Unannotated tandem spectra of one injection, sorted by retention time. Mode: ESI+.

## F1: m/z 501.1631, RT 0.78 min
76.023 ... 6
84.045 ... 2
84.082 ... 3
85.030 ... 2
86.097 ... 5
104.984 ... 3
116.054 ... 2
116.072 ... 3
120.082 ... 5
129.103 ... 2
130.051 ... 4
137.061 ... 9
138.064 ... 2
153.056 ... 11
155.083 ... 2
162.024 ... 2
166.087 ... 3
179.049 ... 17
185.042 ... 2
185.094 ... 2
194.033 ... 4
195.068 ... 9
202.055 ... 2
207.065 ... 2
219.082 ... 3
233.062 ... 2
251.056 ... 2
274.144 ... 6
288.122 ... 4
308.061 ... 2
308.096 ... 7
317.084 ... 17
318.091 ... 2
369.124 ... 3
489.246 ... 2
501.158 ... 100

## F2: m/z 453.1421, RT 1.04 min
81.035 ... 4
85.030 ... 5
97.029 ... 8
120.083 ... 7
123.046 ... 49
139.039 ... 100
140.043 ... 7
145.034 ... 15
147.044 ... 16
151.041 ... 5
165.057 ... 23
188.073 ... 5
207.065 ... 8
208.060 ... 18
213.124 ... 7
291.086 ... 30
292.095 ... 5
369.112 ... 14
417.133 ... 6

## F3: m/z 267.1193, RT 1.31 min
119.051 ... 5
134.060 ... 7
136.076 ... 70
137.079 ... 5
162.055 ... 15
204.065 ... 35
222.076 ... 100
223.079 ... 9
245.011 ... 11

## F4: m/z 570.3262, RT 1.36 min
84.045 ... 5
86.097 ... 66
87.057 ... 30
101.072 ... 5
115.052 ... 6
116.072 ... 8
132.077 ... 75
181.062 ... 4
183.115 ... 6
184.074 ... 7
185.168 ... 72
186.171 ... 5
209.059 ... 15
213.163 ... 44
214.166 ... 6
226.085 ... 31
226.118 ... 29
227.103 ... 28
228.136 ... 8
243.109 ... 100
244.113 ... 6
282.114 ... 6
323.140 ... 21
327.203 ... 26
328.208 ... 5
341.152 ... 15
344.228 ... 24
356.197 ... 4
358.176 ... 14
359.162 ... 5
384.195 ... 6
386.179 ... 4
409.221 ... 4
455.263 ... 34
456.273 ... 19
570.334 ... 5

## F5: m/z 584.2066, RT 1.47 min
85.030 ... 5
118.034 ... 9
123.044 ... 37
139.039 ... 70
140.070 ... 9
147.047 ... 13
147.060 ... 52
149.075 ... 14
165.055 ... 18
166.088 ... 8
177.035 ... 17
181.047 ... 11
205.050 ... 7
231.043 ... 25
288.069 ... 7
291.091 ... 37
292.090 ... 4
325.099 ... 100
326.102 ... 16
327.100 ... 7
383.132 ... 12
437.152 ... 11
454.141 ... 19

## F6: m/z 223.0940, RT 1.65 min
81.071 ... 3
85.065 ... 3
86.097 ... 3
93.071 ... 4
95.050 ... 7
97.066 ... 3
99.044 ... 7
105.071 ... 3
107.086 ... 4
109.065 ... 6
111.081 ... 3
119.086 ... 4
121.065 ... 6
121.103 ... 4
123.081 ... 6
125.098 ... 3
129.102 ... 3
133.101 ... 3
135.081 ... 5
137.060 ... 3
137.096 ... 3
139.112 ... 3
145.101 ... 3
147.082 ... 4
149.096 ... 7
161.098 ... 5
163.076 ... 3
163.111 ... 4
165.055 ... 3
165.091 ... 7
179.109 ... 3
189.094 ... 3
205.125 ... 4
207.104 ... 5
207.141 ... 5
223.094 ... 100

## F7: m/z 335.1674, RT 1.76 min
303.141 ... 100
304.144 ... 17
335.167 ... 44

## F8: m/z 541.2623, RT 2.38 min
81.035 ... 1
85.029 ... 2
86.098 ... 3
97.030 ... 1
116.072 ... 2
127.040 ... 1
129.104 ... 1
137.060 ... 3
151.039 ... 6
152.044 ... 1
155.072 ... 1
163.078 ... 2
167.072 ... 1
177.091 ... 2
179.073 ... 1
181.049 ... 18
182.053 ... 2
189.094 ... 2
193.089 ... 1
199.063 ... 1
201.094 ... 1
209.083 ... 1
211.099 ... 2
219.101 ... 18
220.105 ... 7
249.115 ... 1
325.097 ... 1
329.089 ... 1
447.356 ... 1
479.200 ... 1
481.179 ... 1
482.267 ... 2
483.275 ... 1
523.273 ... 4
524.284 ... 1
541.262 ... 100

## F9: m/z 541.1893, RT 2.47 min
151.075 ... 4
181.049 ... 100
182.053 ... 12
209.080 ... 5
219.101 ... 15
289.107 ... 6
331.154 ... 5

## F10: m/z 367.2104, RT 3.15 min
81.070 ... 5
85.065 ... 6
89.060 ... 6
93.070 ... 7
95.050 ... 9
95.086 ... 7
97.065 ... 5
99.044 ... 18
105.070 ... 5
107.086 ... 8
109.065 ... 10
109.101 ... 5
111.082 ... 6
119.086 ... 5
121.101 ... 5
123.081 ... 9
125.061 ... 5
125.096 ... 9
127.075 ... 5
133.101 ... 6
135.080 ... 9
137.096 ... 5
139.075 ... 6
145.101 ... 5
149.096 ... 8
153.091 ... 7
161.096 ... 5
163.111 ... 5
165.091 ... 10
181.050 ... 5
183.102 ... 8
251.126 ... 5
331.190 ... 7
349.200 ... 19
350.203 ... 5
367.209 ... 100

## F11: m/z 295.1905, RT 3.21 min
81.070 ... 52
85.065 ... 37
89.060 ... 42
93.070 ... 56
95.050 ... 42
95.086 ... 71
97.065 ... 42
99.044 ... 80
99.082 ... 39
105.070 ... 40
107.086 ... 65
109.066 ... 100
109.101 ... 37
111.081 ... 80
119.086 ... 37
121.103 ... 43
123.080 ... 57
125.060 ... 56
125.096 ... 83
127.075 ... 60
127.113 ... 47
133.065 ... 43
133.101 ... 46
135.080 ... 52
137.096 ... 41
145.101 ... 39
149.096 ... 55
151.112 ... 37
153.091 ... 82
163.112 ... 38
167.107 ... 67
195.101 ... 36
209.117 ... 91
237.091 ... 86
277.185 ... 52
295.194 ... 53

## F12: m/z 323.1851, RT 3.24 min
81.071 ... 11
85.029 ... 35
85.066 ... 18
89.060 ... 20
93.070 ... 15
95.050 ... 18
95.086 ... 18
97.065 ... 15
99.044 ... 28
101.061 ... 12
105.070 ... 13
107.086 ... 19
109.066 ... 23
111.081 ... 13
113.060 ... 14
119.086 ... 14
121.066 ... 13
121.101 ... 22
123.081 ... 19
125.096 ... 15
127.039 ... 14
133.086 ... 11
135.082 ... 19
137.096 ... 15
145.050 ... 13
145.101 ... 12
149.096 ... 12
153.091 ... 17
161.096 ... 12
163.112 ... 27
165.091 ... 12
181.049 ... 17
265.143 ... 12
287.165 ... 12
305.179 ... 15
323.182 ... 100

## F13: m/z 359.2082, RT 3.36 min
79.055 ... 47
81.070 ... 50
83.086 ... 81
89.060 ... 48
93.070 ... 55
95.050 ... 44
95.086 ... 63
97.065 ... 50
97.103 ... 60
99.046 ... 95
107.086 ... 74
109.066 ... 57
109.101 ... 40
111.081 ... 69
119.086 ... 38
121.066 ... 62
123.081 ... 47
125.060 ... 59
125.096 ... 100
127.112 ... 43
133.103 ... 40
135.082 ... 37
143.070 ... 99
155.107 ... 38
165.091 ... 42
167.070 ... 85
181.050 ... 59
209.117 ... 99
209.157 ... 41
238.216 ... 42
245.142 ... 72
256.227 ... 87
279.195 ... 49
295.190 ... 82
325.207 ... 43
359.212 ... 71

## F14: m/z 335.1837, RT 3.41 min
81.070 ... 4
85.065 ... 5
91.055 ... 3
93.070 ... 6
95.050 ... 4
95.086 ... 6
97.065 ... 3
99.044 ... 5
105.071 ... 3
107.086 ... 7
109.065 ... 6
109.103 ... 3
111.081 ... 5
119.086 ... 4
121.065 ... 3
121.101 ... 5
123.081 ... 5
125.096 ... 8
133.101 ... 4
135.081 ... 4
137.096 ... 3
145.101 ... 4
147.117 ... 3
149.096 ... 4
151.077 ... 3
151.114 ... 4
157.103 ... 3
159.117 ... 3
161.096 ... 3
163.114 ... 3
165.091 ... 3
173.133 ... 3
179.107 ... 3
189.127 ... 3
317.216 ... 4
335.183 ... 100

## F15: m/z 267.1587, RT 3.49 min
81.070 ... 54
85.065 ... 48
93.070 ... 58
95.050 ... 40
95.086 ... 70
97.065 ... 48
99.044 ... 95
99.081 ... 42
101.060 ... 39
105.070 ... 42
107.086 ... 72
109.065 ... 60
109.101 ... 40
111.081 ... 49
119.086 ... 47
121.101 ... 67
123.081 ... 58
125.096 ... 35
127.075 ... 35
131.087 ... 44
133.101 ... 47
135.081 ... 38
145.101 ... 51
147.119 ... 33
149.098 ... 41
151.112 ... 37
163.112 ... 43
167.107 ... 35
181.122 ... 59
189.127 ... 38
191.106 ... 52
209.117 ... 54
231.138 ... 49
233.154 ... 41
249.148 ... 67
267.162 ... 100

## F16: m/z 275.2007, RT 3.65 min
79.056 ... 25
81.070 ... 62
85.065 ... 21
91.055 ... 45
93.070 ... 62
95.050 ... 22
95.086 ... 68
97.065 ... 27
99.044 ... 29
105.070 ... 75
107.086 ... 65
109.065 ... 33
109.101 ... 46
111.082 ... 20
119.086 ... 84
121.101 ... 57
123.081 ... 25
125.096 ... 26
131.086 ... 35
133.101 ... 100
135.080 ... 30
135.117 ... 31
145.101 ... 45
147.117 ... 70
149.096 ... 44
149.133 ... 32
157.103 ... 27
159.117 ... 43
161.096 ... 20
161.132 ... 26
163.112 ... 26
171.116 ... 26
173.135 ... 24
189.130 ... 21
199.151 ... 21
257.191 ... 29

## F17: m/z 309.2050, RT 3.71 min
81.070 ... 18
83.050 ... 20
85.065 ... 13
93.070 ... 20
95.086 ... 20
99.044 ... 71
99.081 ... 15
105.070 ... 18
107.086 ... 28
109.065 ... 34
109.101 ... 18
119.086 ... 17
121.101 ... 19
123.081 ... 29
125.096 ... 25
127.112 ... 42
133.103 ... 18
135.082 ... 19
137.096 ... 20
145.101 ... 21
147.117 ... 15
149.096 ... 17
151.112 ... 15
153.093 ... 16
155.107 ... 20
163.112 ... 26
165.091 ... 13
187.112 ... 17
193.122 ... 17
205.122 ... 100
206.129 ... 16
223.133 ... 73
273.184 ... 23
291.195 ... 61
292.198 ... 18
309.209 ... 52

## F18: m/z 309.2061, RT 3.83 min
81.070 ... 55
85.065 ... 48
93.070 ... 54
95.050 ... 34
95.086 ... 65
97.065 ... 35
99.044 ... 100
99.081 ... 64
105.070 ... 52
107.086 ... 85
109.065 ... 57
109.101 ... 66
111.081 ... 35
119.086 ... 53
121.101 ... 47
123.081 ... 86
125.096 ... 85
127.075 ... 39
127.112 ... 62
133.101 ... 49
135.082 ... 42
137.096 ... 44
145.103 ... 38
149.096 ... 56
151.112 ... 52
155.106 ... 46
163.112 ... 47
167.070 ... 41
167.106 ... 39
189.130 ... 36
205.122 ... 44
273.189 ... 60
275.205 ... 44
291.195 ... 95
293.216 ... 42
309.209 ... 96

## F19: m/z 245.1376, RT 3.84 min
79.055 ... 10
81.070 ... 15
83.050 ... 8
83.086 ... 27
86.098 ... 5
93.070 ... 13
95.051 ... 5
95.086 ... 10
97.102 ... 79
98.106 ... 6
105.071 ... 6
107.086 ... 28
109.101 ... 13
111.082 ... 6
119.086 ... 7
121.103 ... 7
124.087 ... 34
125.096 ... 100
126.100 ... 10
133.103 ... 6
135.080 ... 15
143.107 ... 7
145.103 ... 5
153.091 ... 8
159.119 ... 6
167.143 ... 8
171.104 ... 15
173.135 ... 5
184.170 ... 8
185.103 ... 6
185.156 ... 13
189.112 ... 85
190.116 ... 11
194.106 ... 7
226.184 ... 12
227.131 ... 13

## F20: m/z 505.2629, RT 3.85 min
81.070 ... 50
83.050 ... 39
83.087 ... 41
85.066 ... 32
89.060 ... 73
93.070 ... 46
95.051 ... 43
95.086 ... 53
97.065 ... 32
97.102 ... 43
99.045 ... 56
107.086 ... 59
109.065 ... 41
109.101 ... 40
111.044 ... 30
111.081 ... 55
119.086 ... 32
121.101 ... 41
123.081 ... 41
125.098 ... 95
133.086 ... 48
133.103 ... 34
135.080 ... 45
137.060 ... 52
149.096 ... 48
151.075 ... 33
153.091 ... 38
163.112 ... 33
175.099 ... 40
185.081 ... 60
189.115 ... 58
213.112 ... 100
227.127 ... 90
245.142 ... 45
251.129 ... 43
343.180 ... 64

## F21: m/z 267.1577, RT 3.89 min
81.070 ... 19
85.065 ... 16
93.070 ... 17
95.050 ... 10
95.086 ... 19
97.065 ... 12
99.044 ... 22
99.081 ... 10
105.070 ... 10
107.086 ... 18
109.066 ... 16
109.101 ... 12
111.081 ... 11
119.086 ... 12
121.101 ... 17
123.081 ... 18
125.060 ... 10
125.098 ... 16
133.101 ... 12
135.117 ... 11
137.096 ... 10
145.101 ... 13
147.117 ... 13
149.096 ... 11
151.112 ... 10
153.091 ... 10
163.112 ... 11
183.101 ... 12
191.107 ... 13
209.120 ... 24
231.138 ... 16
233.153 ... 11
249.148 ... 21
249.185 ... 13
251.165 ... 11
267.156 ... 100

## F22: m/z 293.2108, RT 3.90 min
79.056 ... 37
81.070 ... 73
91.055 ... 58
93.070 ... 70
95.050 ... 36
95.087 ... 100
97.065 ... 34
99.046 ... 62
99.081 ... 50
105.070 ... 76
107.087 ... 85
109.066 ... 46
109.101 ... 61
111.081 ... 41
117.072 ... 38
119.086 ... 58
121.103 ... 54
123.081 ... 73
125.098 ... 58
127.113 ... 50
131.086 ... 35
133.101 ... 62
135.080 ... 38
135.119 ... 42
137.096 ... 43
145.103 ... 39
147.119 ... 54
149.096 ... 55
151.114 ... 54
153.093 ... 35
155.107 ... 41
159.117 ... 34
163.112 ... 36
233.136 ... 51
275.205 ... 56
277.221 ... 64

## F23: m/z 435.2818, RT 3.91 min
81.070 ... 4
89.060 ... 6
93.070 ... 5
95.050 ... 4
95.086 ... 5
97.065 ... 4
99.044 ... 6
105.070 ... 3
107.086 ... 5
109.065 ... 5
109.102 ... 4
111.081 ... 4
119.086 ... 3
121.065 ... 5
121.101 ... 3
123.081 ... 5
125.096 ... 7
131.086 ... 3
133.086 ... 4
133.101 ... 3
135.080 ... 4
149.060 ... 6
149.096 ... 3
153.091 ... 5
167.070 ... 7
167.107 ... 3
177.055 ... 6
181.050 ... 4
181.086 ... 4
183.102 ... 4
201.112 ... 6
209.080 ... 8
227.127 ... 3
377.231 ... 8
417.268 ... 3
435.279 ... 100

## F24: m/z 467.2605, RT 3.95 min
81.071 ... 17
83.050 ... 14
85.065 ... 11
89.060 ... 23
93.070 ... 23
95.050 ... 21
95.086 ... 20
97.065 ... 13
97.102 ... 10
99.044 ... 100
107.086 ... 27
109.065 ... 31
109.102 ... 16
111.081 ... 15
119.086 ... 17
121.065 ... 11
123.044 ... 25
123.082 ... 20
125.060 ... 12
125.096 ... 21
131.086 ... 10
133.086 ... 12
133.101 ... 17
135.080 ... 16
137.098 ... 11
145.101 ... 11
147.117 ... 10
149.096 ... 14
153.091 ... 15
161.098 ... 11
163.112 ... 11
165.090 ... 29
183.102 ... 11
225.110 ... 14
251.125 ... 16
335.189 ... 10

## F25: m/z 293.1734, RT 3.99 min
81.070 ... 44
93.070 ... 59
95.050 ... 24
95.086 ... 49
97.065 ... 23
99.044 ... 55
99.081 ... 45
105.070 ... 32
107.086 ... 61
109.065 ... 39
109.101 ... 27
111.081 ... 30
119.086 ... 40
121.101 ... 29
123.042 ... 58
123.081 ... 61
125.060 ... 23
125.096 ... 40
127.112 ... 40
131.087 ... 23
133.101 ... 38
135.080 ... 29
135.117 ... 25
137.096 ... 24
147.117 ... 43
149.096 ... 35
151.112 ... 23
155.107 ... 30
159.117 ... 28
165.130 ... 22
183.101 ... 35
189.127 ... 26
235.132 ... 27
275.169 ... 28
275.205 ... 34
293.178 ... 100

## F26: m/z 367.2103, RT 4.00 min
79.056 ... 17
81.070 ... 28
85.065 ... 23
89.060 ... 20
93.070 ... 32
95.050 ... 21
95.086 ... 30
99.044 ... 90
105.070 ... 17
107.086 ... 34
109.065 ... 23
109.102 ... 21
111.081 ... 19
119.087 ... 19
121.101 ... 21
123.081 ... 28
125.096 ... 29
133.101 ... 21
135.081 ... 23
137.060 ... 20
137.096 ... 17
145.101 ... 16
147.119 ... 17
149.098 ... 20
151.112 ... 18
153.091 ... 18
155.145 ... 18
163.112 ... 19
165.091 ... 20
167.109 ... 18
179.106 ... 16
183.102 ... 17
205.122 ... 22
223.133 ... 23
349.200 ... 22
367.209 ... 100

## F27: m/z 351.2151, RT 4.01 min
81.071 ... 9
83.050 ... 4
83.086 ... 5
85.065 ... 7
93.071 ... 8
95.050 ... 7
95.086 ... 13
97.065 ... 5
99.046 ... 11
99.081 ... 5
105.071 ... 6
107.086 ... 12
109.065 ... 8
109.102 ... 6
111.082 ... 6
119.087 ... 6
121.066 ... 5
121.101 ... 9
123.081 ... 11
125.096 ... 8
133.101 ... 6
135.081 ... 6
137.096 ... 4
145.103 ... 5
147.119 ... 5
149.098 ... 6
151.114 ... 5
153.091 ... 7
163.112 ... 6
165.091 ... 4
167.107 ... 5
183.102 ... 5
209.120 ... 4
315.201 ... 4
333.211 ... 7
351.214 ... 100

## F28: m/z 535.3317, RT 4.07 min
81.071 ... 4
83.050 ... 3
83.086 ... 5
89.060 ... 4
93.070 ... 4
95.050 ... 5
97.065 ... 4
97.102 ... 4
99.045 ... 4
105.070 ... 3
107.086 ... 5
109.065 ... 4
109.102 ... 3
111.081 ... 5
119.086 ... 4
121.101 ... 4
123.081 ... 4
125.096 ... 9
133.101 ... 3
135.081 ... 4
137.060 ... 6
143.107 ... 4
149.096 ... 4
165.090 ... 3
175.098 ... 4
184.073 ... 5
189.113 ... 3
213.111 ... 6
227.127 ... 4
335.183 ... 6
393.228 ... 3
401.217 ... 5
419.245 ... 5
477.285 ... 4
517.318 ... 5
535.328 ... 100

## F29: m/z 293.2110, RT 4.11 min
79.055 ... 26
81.070 ... 50
83.086 ... 24
93.070 ... 55
95.050 ... 72
95.086 ... 63
99.045 ... 40
99.081 ... 43
105.070 ... 41
107.086 ... 82
109.065 ... 33
109.101 ... 51
111.081 ... 25
119.086 ... 44
121.101 ... 44
123.081 ... 51
125.096 ... 40
127.112 ... 43
131.086 ... 27
133.101 ... 44
135.080 ... 27
135.117 ... 36
137.096 ... 37
145.101 ... 35
147.117 ... 37
149.096 ... 43
151.112 ... 100
155.107 ... 32
159.117 ... 28
163.112 ... 39
165.127 ... 32
189.130 ... 24
209.117 ... 50
275.205 ... 58
277.184 ... 33
277.220 ... 35

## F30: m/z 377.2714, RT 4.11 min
81.071 ... 50
83.051 ... 33
85.066 ... 46
93.072 ... 67
95.050 ... 33
95.087 ... 70
97.066 ... 34
99.046 ... 64
99.082 ... 39
105.072 ... 36
107.087 ... 92
109.067 ... 50
109.103 ... 53
119.087 ... 52
121.103 ... 56
123.082 ... 59
125.098 ... 100
127.077 ... 40
127.114 ... 62
133.103 ... 47
135.082 ... 39
137.098 ... 34
141.093 ... 32
145.103 ... 39
147.119 ... 56
149.096 ... 45
151.114 ... 43
155.109 ... 48
159.119 ... 30
163.114 ... 39
165.128 ... 41
173.135 ... 36
189.130 ... 42
209.121 ... 42
209.157 ... 29
238.221 ... 49

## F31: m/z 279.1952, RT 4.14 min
81.070 ... 49
83.050 ... 21
91.055 ... 57
93.070 ... 46
95.050 ... 29
95.086 ... 51
97.065 ... 27
99.046 ... 26
99.081 ... 32
105.070 ... 62
107.086 ... 57
109.065 ... 77
109.101 ... 31
111.081 ... 29
117.070 ... 35
119.086 ... 30
121.103 ... 36
123.081 ... 33
125.096 ... 47
127.112 ... 36
133.101 ... 44
135.080 ... 27
145.101 ... 21
147.117 ... 32
149.023 ... 37
149.096 ... 25
151.112 ... 36
155.107 ... 24
159.117 ... 26
163.112 ... 22
175.112 ... 34
193.122 ... 24
233.133 ... 43
234.139 ... 23
261.185 ... 35
279.198 ... 100

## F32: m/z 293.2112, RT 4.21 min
79.055 ... 32
81.070 ... 57
93.070 ... 76
95.050 ... 67
95.086 ... 69
97.065 ... 33
99.044 ... 42
99.081 ... 53
105.070 ... 39
107.086 ... 73
109.065 ... 36
109.101 ... 47
111.081 ... 37
119.086 ... 47
121.101 ... 42
123.081 ... 51
125.096 ... 52
127.112 ... 53
133.101 ... 57
135.119 ... 35
137.096 ... 34
145.103 ... 35
147.117 ... 44
149.096 ... 50
151.112 ... 79
155.107 ... 33
159.117 ... 35
163.112 ... 33
165.127 ... 41
177.054 ... 34
259.169 ... 54
275.205 ... 70
277.148 ... 37
277.184 ... 66
277.220 ... 36
293.216 ... 100

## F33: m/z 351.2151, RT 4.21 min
79.055 ... 8
81.070 ... 15
85.065 ... 7
91.056 ... 7
93.070 ... 17
95.050 ... 8
95.086 ... 17
97.066 ... 7
97.102 ... 6
99.044 ... 14
99.081 ... 7
105.070 ... 9
107.086 ... 17
109.065 ... 11
109.101 ... 14
111.081 ... 10
119.086 ... 10
121.065 ... 6
121.101 ... 12
123.081 ... 12
125.096 ... 12
133.101 ... 10
135.080 ... 8
135.117 ... 7
137.096 ... 8
145.101 ... 8
147.117 ... 10
149.098 ... 11
151.075 ... 6
151.114 ... 7
153.093 ... 7
165.091 ... 9
165.128 ... 6
167.107 ... 7
333.211 ... 9
351.214 ... 100

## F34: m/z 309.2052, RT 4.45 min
81.070 ... 69
83.050 ... 39
85.065 ... 51
93.070 ... 81
95.051 ... 60
95.086 ... 81
97.065 ... 39
99.044 ... 91
99.081 ... 61
105.070 ... 50
107.086 ... 100
109.065 ... 69
109.102 ... 60
113.060 ... 70
119.086 ... 59
121.101 ... 61
123.081 ... 80
125.098 ... 75
127.112 ... 47
133.103 ... 53
135.080 ... 51
137.096 ... 40
145.103 ... 37
147.117 ... 40
149.023 ... 75
149.096 ... 48
151.112 ... 43
153.091 ... 47
155.109 ... 41
163.112 ... 46
193.122 ... 55
273.189 ... 48
275.204 ... 42
291.200 ... 81
293.215 ... 57
309.209 ... 70

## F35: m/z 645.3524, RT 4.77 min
79.056 ... 8
81.071 ... 9
83.051 ... 7
83.087 ... 12
89.061 ... 10
93.071 ... 8
95.087 ... 8
97.103 ... 28
99.046 ... 7
107.087 ... 17
109.103 ... 11
111.082 ... 7
121.103 ... 8
123.082 ... 7
125.098 ... 47
133.103 ... 11
135.082 ... 9
149.098 ... 7
151.114 ... 8
153.093 ... 18
163.112 ... 7
170.120 ... 35
171.104 ... 13
175.099 ... 7
189.115 ... 46
213.115 ... 11
227.132 ... 100
228.135 ... 11
245.143 ... 12
397.230 ... 21
415.242 ... 13
439.239 ... 8
440.238 ... 16
441.252 ... 9
457.251 ... 15
609.329 ... 6

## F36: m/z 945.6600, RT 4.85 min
268.236 ... 5
268.263 ... 100
269.266 ... 19
371.326 ... 11

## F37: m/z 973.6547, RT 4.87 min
268.263 ... 100
269.266 ... 19
371.326 ... 12

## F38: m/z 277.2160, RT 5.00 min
79.055 ... 46
81.034 ... 62
81.070 ... 99
83.086 ... 25
91.055 ... 57
93.070 ... 90
95.050 ... 24
95.086 ... 100
97.065 ... 17
99.081 ... 18
105.070 ... 51
107.086 ... 77
109.065 ... 29
109.101 ... 57
111.081 ... 18
117.070 ... 18
119.086 ... 54
121.101 ... 71
123.081 ... 28
123.117 ... 26
125.096 ... 17
131.086 ... 18
133.101 ... 57
135.117 ... 70
137.096 ... 25
145.101 ... 23
147.117 ... 43
149.023 ... 25
149.096 ... 24
149.132 ... 40
151.112 ... 32
159.117 ... 22
161.132 ... 25
163.112 ... 18
163.150 ... 17
259.205 ... 18

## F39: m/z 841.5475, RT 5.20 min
81.071 ... 1
89.060 ... 1
93.070 ... 1
95.086 ... 1
107.086 ... 1
109.102 ... 1
121.103 ... 1
123.082 ... 1
125.096 ... 1
135.082 ... 1
153.093 ... 1
184.073 ... 1
189.112 ... 1
227.127 ... 1
841.549 ... 100

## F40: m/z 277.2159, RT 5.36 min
79.055 ... 42
81.034 ... 34
81.070 ... 100
83.050 ... 13
83.086 ... 24
91.055 ... 38
93.070 ... 72
95.050 ... 35
95.086 ... 88
97.102 ... 17
105.070 ... 40
107.086 ... 59
109.065 ... 14
109.101 ... 49
119.086 ... 39
121.101 ... 53
123.081 ... 12
123.117 ... 25
125.096 ... 14
133.101 ... 57
135.117 ... 40
137.132 ... 14
147.117 ... 42
149.023 ... 20
149.132 ... 24
151.112 ... 48
161.132 ... 35
163.148 ... 18
165.127 ... 13
175.148 ... 19
177.163 ... 11
221.081 ... 35
231.210 ... 10
235.169 ... 16
259.246 ... 41
260.245 ... 10

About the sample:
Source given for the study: environmental samples
Mass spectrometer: Q-Exactive
Preparation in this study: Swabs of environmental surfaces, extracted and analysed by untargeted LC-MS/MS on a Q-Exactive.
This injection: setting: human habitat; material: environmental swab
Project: MS Human Habitat Group 2
Repository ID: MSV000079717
